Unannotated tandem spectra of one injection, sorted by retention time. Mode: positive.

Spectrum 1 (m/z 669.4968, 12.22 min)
peaks:
- [158.9631, 25]
- [226.9514, 100]
- [284.9219, 12]
- [311.2895, 14]
- [362.9241, 63]
- [430.9101, 45]
- [498.8830, 16]
- [566.8938, 27]
- [629.3817, 13]
- [667.5439, 13]

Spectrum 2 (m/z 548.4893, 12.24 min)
peaks:
- [216.9181, 41]
- [226.9509, 48]
- [270.2441, 65]
- [326.3047, 100]
- [544.5411, 50]
- [545.3664, 42]
- [545.5529, 89]
- [546.3665, 33]
- [546.4816, 40]
- [546.5395, 35]

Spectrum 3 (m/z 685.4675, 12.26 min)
peaks:
- [158.9653, 60]
- [226.9521, 100]
- [235.1311, 21]
- [243.9423, 17]
- [430.9114, 20]
- [475.9180, 19]
- [498.8933, 30]
- [566.8892, 24]
- [634.8686, 23]
- [683.4353, 26]

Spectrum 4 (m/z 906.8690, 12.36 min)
peaks:
- [158.9640, 22]
- [226.9509, 100]
- [294.9393, 23]
- [362.9258, 30]
- [430.9137, 29]
- [498.8962, 23]
- [566.8936, 32]
- [634.8743, 38]
- [702.8639, 33]
- [770.8493, 43]

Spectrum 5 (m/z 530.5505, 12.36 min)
peaks:
- [158.9644, 62]
- [226.9520, 100]
- [271.9032, 24]
- [295.9565, 35]
- [362.9185, 37]
- [430.9087, 48]
- [487.3124, 26]
- [492.5614, 27]
- [496.8237, 25]
- [528.5504, 27]

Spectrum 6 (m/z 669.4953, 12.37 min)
peaks:
- [158.9625, 13]
- [226.9524, 100]
- [228.9603, 10]
- [311.2945, 10]
- [362.9253, 29]
- [430.9149, 14]
- [498.9032, 21]
- [634.8658, 14]
- [666.6232, 14]
- [667.8260, 12]

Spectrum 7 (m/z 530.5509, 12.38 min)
peaks:
- [146.0925, 15]
- [158.9630, 41]
- [226.9509, 100]
- [265.9700, 15]
- [299.9303, 16]
- [362.9233, 33]
- [420.8783, 16]
- [482.5209, 18]
- [521.3635, 16]
- [528.2060, 16]

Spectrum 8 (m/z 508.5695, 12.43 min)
peaks:
- [256.2625, 100]
- [256.2978, 37]
- [257.2649, 29]
- [277.8681, 27]
- [282.3208, 26]
- [284.2949, 36]
- [371.1541, 30]
- [439.1427, 30]
- [464.5070, 22]
- [506.5544, 32]

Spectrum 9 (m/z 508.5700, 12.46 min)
peaks:
- [244.9483, 29]
- [256.2628, 63]
- [256.2886, 44]
- [257.2605, 27]
- [284.2937, 100]
- [312.3267, 30]
- [371.1558, 53]
- [439.2197, 33]
- [506.2228, 37]
- [506.5194, 30]

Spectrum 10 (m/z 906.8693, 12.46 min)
peaks:
- [158.9632, 16]
- [226.9506, 100]
- [294.9375, 16]
- [362.9245, 29]
- [430.9148, 21]
- [431.9164, 12]
- [498.9052, 23]
- [634.8713, 26]
- [702.8630, 21]
- [770.8525, 13]

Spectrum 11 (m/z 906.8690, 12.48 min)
peaks:
- [158.9667, 15]
- [226.9521, 100]
- [294.9364, 23]
- [362.9268, 48]
- [430.9160, 22]
- [498.8962, 18]
- [566.8951, 21]
- [634.8759, 27]
- [702.8646, 26]
- [770.8586, 24]

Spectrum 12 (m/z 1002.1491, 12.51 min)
peaks:
- [158.9632, 13]
- [226.9521, 16]
- [320.8665, 8]
- [362.9203, 8]
- [430.9144, 10]
- [466.5346, 9]
- [493.5559, 7]
- [494.5670, 100]
- [495.5659, 43]
- [498.8917, 8]

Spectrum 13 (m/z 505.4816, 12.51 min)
peaks:
- [185.8910, 46]
- [186.1814, 42]
- [256.2565, 100]
- [284.2930, 59]
- [320.8629, 67]
- [361.0920, 52]
- [372.1588, 65]
- [430.9429, 51]
- [439.1490, 87]
- [502.4857, 68]

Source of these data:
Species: Cyanobacteria
MS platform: maXis
Preparation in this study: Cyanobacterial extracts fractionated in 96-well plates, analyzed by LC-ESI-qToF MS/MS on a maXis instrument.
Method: LC-ESI-qToF MS/MS, maXis
Dataset: Cyanobacteria
